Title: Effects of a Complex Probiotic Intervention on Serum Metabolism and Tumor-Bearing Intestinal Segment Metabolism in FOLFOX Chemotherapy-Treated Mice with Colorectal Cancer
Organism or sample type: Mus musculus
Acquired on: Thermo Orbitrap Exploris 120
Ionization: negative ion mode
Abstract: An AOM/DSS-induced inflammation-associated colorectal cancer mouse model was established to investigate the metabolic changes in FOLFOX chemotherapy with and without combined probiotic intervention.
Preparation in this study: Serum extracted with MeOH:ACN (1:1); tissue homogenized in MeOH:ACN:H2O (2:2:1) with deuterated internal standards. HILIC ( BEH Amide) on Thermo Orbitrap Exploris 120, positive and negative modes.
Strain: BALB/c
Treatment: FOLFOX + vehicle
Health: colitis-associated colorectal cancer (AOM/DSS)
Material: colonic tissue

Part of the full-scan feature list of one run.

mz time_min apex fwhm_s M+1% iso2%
336.061 2.51 3.3e5 5 - -
123.902 2.51 3.1e5 60 - -
317.147 2.51 2.7e5 3 - -
195.044 2.51 2.5e5 3 - -
333.121 2.51 2.2e5 3 - -
377.155 2.51 2.1e5 3 - -
256.019 2.51 2.0e5 7 - -
158.048 2.51 2.0e5 6 - -
306.093 2.51 2.0e5 6 - -
227.066 2.51 1.8e5 9 - -
261.054 2.51 1.5e5 7 - -
321.049 2.51 1.5e5 7 - -
234.998 2.51 1.5e5 4 - -
253.946 2.51 1.4e5 5 - -
368.050 2.51 1.4e5 7 - -
393.133 2.51 1.3e5 3 - -
254.062 2.51 1.3e5 7 - -
256.093 2.51 1.3e5 7 - -
319.088 2.51 1.2e5 7 - -
429.061 2.51 1.2e5 5 - -
199.037 2.51 1.2e5 4 - -
272.098 2.52 1.4e6 5 19 16
288.075 2.52 9.9e5 5 - -
272.061 2.52 9.6e5 7 - -
285.084 2.52 6.0e5 3 - -
283.163 2.52 5.4e5 3 - -
266.041 2.52 5.0e5 7 - -
299.137 2.52 4.6e5 3 - -
289.079 2.52 4.5e5 5 - -
343.171 2.52 4.4e5 3 - -
215.108 2.52 4.2e5 4 - -
305.054 2.52 4.1e5 5 - -
273.065 2.52 4.1e5 5 - -
237.972 2.52 3.5e5 5 - -
221.092 2.52 3.3e5 3 - -
131.084 2.52 2.8e5 3 - -
291.094 2.52 2.8e5 5 - -
359.148 2.52 2.7e5 3 - -
288.060 2.52 2.7e5 3 - -
155.046 2.52 2.6e5 12 - -
301.058 2.52 2.6e5 3 - -
215.064 2.52 2.5e5 3 - -
286.182 2.52 2.4e5 3 - -
318.112 2.52 2.2e5 3 - -
175.097 2.52 2.1e5 3 - -
346.190 2.52 2.1e5 3 - -
304.033 2.52 2.0e5 3 - -
275.072 2.52 2.0e5 5 - -
231.082 2.52 1.7e5 5 - -
291.050 2.52 1.6e5 3 - -
226.074 2.52 1.6e5 3 - -
170.079 2.52 1.6e5 3 - -
112.040 2.52 1.6e5 48 - -
292.129 2.52 1.4e5 3 - -
124.983 2.52 1.4e5 6 - -
292.054 2.52 1.4e5 3 - -
138.987 2.52 1.4e5 22 - -
104.034 2.52 1.3e5 24 - -
362.167 2.52 1.3e5 3 - -
443.114 2.52 1.3e5 5 - -
379.066 2.52 1.2e5 3 - -
82.954 2.52 1.2e5 16 - -
282.251 2.53 1.1e6 116 - -
207.077 2.53 7.3e5 4 - -
190.050 2.53 5.0e5 4 - -
372.105 2.53 3.6e5 3 - -
275.117 2.53 3.2e5 5 - -
102.027 2.53 2.8e5 26 - -
158.082 2.53 2.7e5 4 - -
254.220 2.53 1.6e5 54 - -
144.045 2.53 1.5e5 4 - -
150.015 2.53 1.2e5 13 - -
303.080 2.54 1.6e6 3 - -
256.235 2.54 8.5e5 69 - -
254.079 2.54 7.4e5 4 - -
321.079 2.54 7.0e5 3 - -
319.054 2.54 6.6e5 3 9 -
318.027 2.54 5.9e5 3 - -
244.099 2.54 5.6e5 4 - -
385.070 2.54 3.5e5 3 - -
219.100 2.54 3.3e5 3 - -
364.122 2.54 2.8e5 4 - -
354.101 2.54 2.6e5 6 - -
146.082 2.54 2.6e5 3 - -
398.083 2.54 2.5e5 3 - -
370.077 2.54 2.5e5 5 29 -
256.076 2.54 2.4e5 3 - -
276.061 2.54 1.3e5 3 - -
300.105 2.55 1.4e6 3 11 -
410.129 2.55 6.5e5 3 - -
445.198 2.55 4.9e5 3 - -
316.079 2.55 4.9e5 3 - -
363.139 2.55 2.7e5 3 - -
300.093 2.55 2.5e5 3 - -
382.108 2.55 2.0e5 3 - -
376.091 2.55 1.7e5 3 - -
199.058 2.55 1.7e5 11 - -
269.248 2.55 1.2e5 50 - -
439.192 2.56 1.5e6 3 22 -
392.118 2.56 8.3e5 3 - -
428.176 2.56 6.4e5 3 - -
285.093 2.56 3.7e5 3 - -
398.165 2.56 2.9e5 3 - -
409.144 2.56 2.5e5 3 - -
481.202 2.56 2.5e5 3 - -
99.006 2.56 2.3e5 24 - -
365.118 2.56 2.0e5 3 - -
210.016 2.56 1.6e5 11 - -
306.129 2.56 1.3e5 3 - -
144.030 2.58 1.3e6 16 7 3
102.056 2.58 2.5e5 3 - -
275.033 2.58 2.4e5 15 - -
247.165 2.58 2.0e5 3 - -
278.114 2.58 2.0e5 3 - -
113.035 2.58 1.2e5 15 - -
385.160 2.59 8.2e5 3 22 -
344.134 2.59 7.3e5 4 18 -
284.266 2.59 4.4e5 52 - -
338.087 2.59 2.9e5 3 - -
172.061 2.59 2.4e5 14 - -
374.144 2.59 2.3e5 5 - -
342.118 2.59 2.1e5 3 - -
427.171 2.59 1.8e5 5 - -
384.197 2.59 1.2e5 3 - -
338.135 2.59 1.2e5 3 - -
155.020 2.60 1.4e6 5 - -
87.020 2.60 1.3e6 17 - -
119.034 2.60 1.1e6 5 - -
327.191 2.60 4.3e5 3 - -
330.166 2.60 2.9e5 4 - -
296.226 2.60 2.2e5 3 - -
131.034 2.60 1.6e5 11 - -
221.066 2.60 1.4e5 16 - -
231.098 2.60 1.4e5 3 - -
174.066 2.60 1.2e5 3 - -
179.055 2.61 1.3e6 5 7 -
310.149 2.61 1.2e6 3 13 -
351.176 2.61 1.1e6 3 15 -
209.066 2.61 9.7e5 5 7 -
296.181 2.61 8.9e5 3 - -
189.066 2.61 8.3e5 4 14 -
244.082 2.61 7.0e5 4 11 -
278.087 2.61 7.0e5 5 11 -
208.118 2.61 6.0e5 4 - -
262.092 2.61 5.3e5 5 12 -
225.108 2.61 5.2e5 5 - -
304.104 2.61 3.7e5 3 - -
340.160 2.61 3.4e5 3 - -
188.082 2.61 2.7e5 4 - -
227.139 2.61 2.6e5 4 - -
398.264 2.61 2.5e5 3 - -
260.077 2.61 2.4e5 5 - -
393.186 2.61 2.4e5 3 - -
113.024 2.61 2.3e5 5 - -
308.134 2.61 2.3e5 3 - -
548.374 2.61 2.1e5 3 - -
304.150 2.61 1.9e5 3 - -
322.113 2.61 1.7e5 4 - -
321.129 2.61 1.6e5 3 - -
226.074 2.61 1.6e5 3 - -
198.089 2.61 1.4e5 5 - -
137.024 2.61 1.3e5 30 - -
252.144 2.61 1.3e5 3 - -
154.036 2.62 1.1e6 13 5 -
364.280 2.62 1.0e6 3 20 -
253.216 2.62 8.1e5 70 - -
183.028 2.62 5.7e5 5 - -
323.117 2.62 3.6e5 3 - -
236.077 2.62 3.3e5 5 - -
416.225 2.62 2.2e5 3 - -
367.104 2.62 2.1e5 6 - -
283.163 2.62 2.1e5 3 - -
132.091 2.62 1.7e5 3 - -
215.064 2.62 1.7e5 3 - -
335.107 2.62 1.6e5 3 - -
611.371 2.62 1.5e5 3 - -
671.391 2.62 1.4e5 3 - -
345.151 2.62 1.3e5 3 - -
631.290 2.62 1.2e5 3 - -
674.366 2.62 1.2e5 3 - -
191.055 2.62 1.2e5 7 - -
348.126 2.63 8.0e5 5 10 -
96.020 2.63 5.4e5 6 - -
74.024 2.63 4.6e5 5 - -
103.003 2.63 4.2e5 13 - -
160.061 2.63 2.5e5 6 - -
634.264 2.63 2.4e5 4 - -
138.042 2.63 2.4e5 7 - -
467.185 2.63 2.3e5 3 - -
754.307 2.63 1.8e5 3 - -
313.039 2.63 1.5e5 6 - -
550.172 2.63 1.4e5 5 - -
415.305 2.63 1.3e5 66 - -
566.146 2.63 1.2e5 3 - -
281.013 2.63 1.2e5 5 - -
264.034 2.64 4.0e5 7 - -
387.052 2.64 3.2e5 5 - -
403.025 2.64 2.3e5 5 - -
397.114 2.64 2.0e5 5 - -
209.045 2.64 1.4e5 28 - -
